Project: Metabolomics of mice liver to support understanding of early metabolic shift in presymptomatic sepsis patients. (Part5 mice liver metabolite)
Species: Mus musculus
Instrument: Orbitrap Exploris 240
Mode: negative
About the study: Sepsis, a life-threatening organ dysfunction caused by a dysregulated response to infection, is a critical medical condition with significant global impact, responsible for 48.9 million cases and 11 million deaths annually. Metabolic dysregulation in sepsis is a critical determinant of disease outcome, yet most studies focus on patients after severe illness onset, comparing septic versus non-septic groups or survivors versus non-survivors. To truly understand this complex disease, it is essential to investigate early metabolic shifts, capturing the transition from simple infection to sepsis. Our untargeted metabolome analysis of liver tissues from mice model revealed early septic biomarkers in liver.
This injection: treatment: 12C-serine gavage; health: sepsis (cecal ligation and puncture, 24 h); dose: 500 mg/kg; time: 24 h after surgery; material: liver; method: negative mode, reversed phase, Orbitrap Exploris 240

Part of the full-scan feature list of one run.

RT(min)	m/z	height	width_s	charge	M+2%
8.68	214.867	1.4e5	58	-	-
8.68	216.864	9.2e4	42	-	-
8.68	102.934	8.8e4	12	-	-
8.68	453.787	6.5e4	61	-	-
8.68	488.829	6.1e4	10	-	-
8.68	147.947	5.4e4	7	-	-
8.68	508.875	4.6e4	59	-	-
8.68	83.931	4.5e4	12	-	-
8.68	654.806	4.2e4	19	-	-
8.68	200.859	4.2e4	11	-	-
8.68	285.853	3.6e4	6	-	-
8.68	121.923	3.6e4	26	-	-
8.68	328.891	3.5e4	5	-	-
8.68	174.926	3.4e4	22	-	-
8.68	171.947	3.3e4	7	-	-
8.69	456.862	1.4e5	66	-	-
8.69	458.161	1.0e5	3	-	-
8.69	448.132	1.0e5	3	-	-
8.69	440.886	7.3e4	64	-	-
8.69	164.836	6.7e4	64	-	-
8.69	151.884	6.4e4	61	-	-
8.69	660.708	3.2e4	5	-	-
8.70	275.906	7.7e4	21	-	-
8.70	738.767	5.0e4	42	-	-
8.70	327.831	4.7e4	63	-	-
8.71	289.934	2.2e5	57	-	-
8.71	123.902	2.2e5	59	-	-
8.71	178.978	1.7e5	61	-	-
8.71	602.793	9.9e4	57	-	-
8.71	197.902	5.3e4	49	-	-
8.71	343.893	4.4e4	18	-	-
8.71	309.857	4.2e4	30	-	-
8.71	136.984	4.1e4	28	-	-
8.71	172.909	4.0e4	13	-	-
8.71	179.903	3.4e4	4	-	-
8.71	678.796	3.2e4	4	-	-
8.72	219.951	8.0e4	9	-	-
8.72	589.762	7.1e4	5	-	-
8.72	174.908	6.7e4	54	-	-
8.72	190.933	6.7e4	66	-	-
8.72	536.805	6.3e4	38	-	-
8.72	237.873	5.6e4	37	-	-
8.72	266.896	3.4e4	14	-	-
8.72	390.872	3.4e4	7	-	-
8.72	489.825	3.3e4	7	-	-
8.72	132.923	3.2e4	13	-	-
8.73	219.863	1.7e5	45	-	-
8.73	289.895	4.7e4	55	-	-
8.74	159.897	1.3e5	58	-	-
8.74	122.894	9.8e4	38	-	-
8.74	586.818	5.4e4	56	-	-
8.76	497.849	5.0e4	56	-	-
8.77	569.206	1.8e5	6	1	-
8.77	388.155	8.7e4	3	-	-
8.77	349.867	6.2e4	22	-	-
8.77	214.926	4.1e4	7	-	-
8.77	138.020	4.0e4	7	-	-
8.77	556.720	3.5e4	12	-	-
8.79	624.215	1.8e5	5	-	-
8.79	761.199	1.6e5	5	-	-
8.79	683.256	1.1e5	5	-	-
8.79	186.934	5.3e4	62	-	-
8.79	573.218	5.0e4	5	-	-
8.79	203.074	4.7e4	7	-	-
8.79	141.936	4.2e4	22	-	-
8.79	444.878	3.3e4	7	-	-
8.80	615.268	2.1e5	5	1	-
8.80	725.148	1.9e5	5	3	-
8.80	703.166	1.7e5	4	1	30
8.80	543.256	1.6e5	3	-	-
8.80	598.239	1.5e5	3	-	-
8.80	565.238	1.4e5	4	-	-
8.80	265.148	1.4e5	5	-	-
8.80	793.136	1.1e5	5	1	-
8.80	687.194	1.1e5	3	-	-
8.80	523.289	1.0e5	3	-	-
8.80	561.232	9.3e4	4	-	-
8.80	555.196	8.5e4	3	-	-
8.80	611.155	8.3e4	3	-	-
8.80	530.205	8.1e4	2	-	-
8.80	572.148	6.5e4	4	-	-
8.80	231.924	6.4e4	6	-	-
8.80	656.163	6.0e4	3	-	-
8.80	649.131	6.0e4	4	-	-
8.80	189.940	5.5e4	8	-	-
8.80	683.181	5.3e4	3	-	-
8.80	839.140	5.3e4	4	-	-
8.80	353.200	4.9e4	7	-	-
8.80	727.150	4.8e4	3	-	-
8.80	463.890	4.6e4	11	-	-
8.80	248.922	4.1e4	8	-	-
8.80	186.114	4.0e4	12	-	-
8.81	410.299	2.2e5	3	-	-
8.81	501.202	2.1e5	3	1	-
8.81	559.176	2.0e5	5	1	36
8.81	527.275	1.7e5	5	1	-
8.81	188.941	1.7e5	7	-	-
8.81	403.953	1.6e5	7	1	-
8.81	737.497	1.5e5	3	-	-
8.81	91.514	1.5e5	3	-	-
8.81	496.284	1.5e5	3	-	-
8.81	913.588	1.4e5	3	1	-
8.81	609.251	1.4e5	4	-	-
8.81	715.200	1.4e5	4	1	-
8.81	647.206	1.3e5	5	-	-
8.81	110.976	1.2e5	5	-	-
8.81	469.264	1.2e5	4	-	-
8.81	494.228	1.1e5	3	-	-
8.81	118.993	1.1e5	7	-	-
8.81	313.165	1.1e5	4	-	-
8.81	390.907	1.1e5	9	-	-
8.81	551.197	1.0e5	3	-	-
8.81	629.220	9.3e4	3	-	-
8.81	677.238	9.1e4	4	-	-
8.81	495.267	9.0e4	3	-	-
8.81	217.952	8.9e4	4	-	-
8.81	203.087	8.7e4	5	-	-
8.81	300.920	8.7e4	8	-	-
8.81	509.236	8.5e4	3	-	-
8.81	935.513	8.0e4	3	-	-
8.81	615.194	7.9e4	3	-	-
8.81	669.161	7.7e4	3	-	-
8.81	755.180	7.1e4	3	-	-
8.81	647.132	6.8e4	5	-	-
8.81	945.521	6.8e4	3	-	-
8.81	726.150	6.2e4	3	-	-
8.81	574.144	5.6e4	4	-	-
8.81	562.181	5.2e4	3	-	-
8.81	391.908	5.0e4	5	-	-
8.81	340.203	4.8e4	5	-	-
8.81	293.178	4.3e4	7	-	-
8.81	745.227	4.0e4	4	-	-
8.82	721.487	2.2e5	2	-	-
8.82	549.201	1.5e5	5	-	-
8.82	255.929	1.3e5	8	-	-
8.82	197.963	1.3e5	98	-	-
8.82	620.223	1.3e5	4	-	-
8.82	146.966	1.0e5	34	-	-
8.82	692.204	8.5e4	5	-	-
8.82	569.306	8.3e4	3	-	-
8.82	442.166	5.6e4	4	-	-
8.82	396.146	5.3e4	4	-	-
8.82	152.978	5.0e4	11	-	-
8.82	553.876	4.7e4	7	-	-
8.82	633.226	4.3e4	4	-	-
8.82	94.917	3.7e4	8	-	-
8.82	147.942	3.7e4	16	-	-
8.82	829.186	3.5e4	4	-	-
8.83	455.188	1.4e5	3	-	-
8.83	393.249	1.0e5	3	-	-
8.83	574.224	7.0e4	4	-	-
8.83	763.197	4.4e4	4	-	-
8.83	187.098	4.2e4	24	-	-
8.83	84.991	4.0e4	12	-	-
8.83	130.984	3.9e4	37	-	-
8.84	529.803	2.0e5	7	-	-
8.84	446.161	1.6e5	3	-	-
8.84	394.152	1.3e5	3	-	-
8.84	436.132	1.3e5	3	-	-
8.84	445.149	1.1e5	3	-	-
8.85	377.162	1.4e5	3	-	-
8.85	472.109	6.6e4	3	-	-
8.85	147.939	3.5e4	8	-	-
8.86	83.931	4.8e4	7	-	-
8.86	171.947	3.7e4	7	-	-
8.86	159.887	3.2e4	7	-	-
8.87	342.854	3.2e4	5	-	-
8.87	305.860	3.2e4	14	-	-
8.88	451.808	3.2e4	20	-	-
8.89	102.933	7.2e4	4	-	-
8.89	187.889	3.3e4	4	-	-
8.91	171.886	4.4e4	9	-	-
8.91	598.854	3.7e4	9	-	-
8.91	119.033	3.7e4	8	-	-
8.91	141.868	3.2e4	11	-	-
8.91	790.696	3.2e4	6	-	-
8.91	299.825	3.2e4	8	-	-
8.92	223.901	9.5e4	9	-	-
8.92	754.740	4.9e4	10	-	-
8.92	191.932	4.5e4	19	-	-
8.92	224.909	4.0e4	13	-	-
8.92	266.896	3.6e4	22	-	-
8.92	126.874	3.6e4	11	-	-
8.93	544.998	1.5e5	3	-	-
8.93	219.951	8.4e4	9	-	-
8.93	600.008	7.0e4	3	-	-
8.93	511.963	6.3e4	3	-	-
8.93	518.041	4.4e4	3	-	-
8.93	256.867	4.1e4	135	-	-
8.93	271.874	3.7e4	10	-	-
8.93	158.939	3.6e4	7	-	-
8.94	530.025	8.1e4	3	-	-
8.94	515.131	5.3e4	6	-	-
8.94	250.884	5.2e4	91	-	-
8.94	318.798	4.0e4	9	-	-
8.94	464.803	3.9e4	32	-	-
8.94	323.169	3.9e4	10	-	-
8.94	355.849	3.4e4	7	-	-
8.95	160.842	2.0e5	12	-	-
8.95	447.144	1.3e5	6	-	-
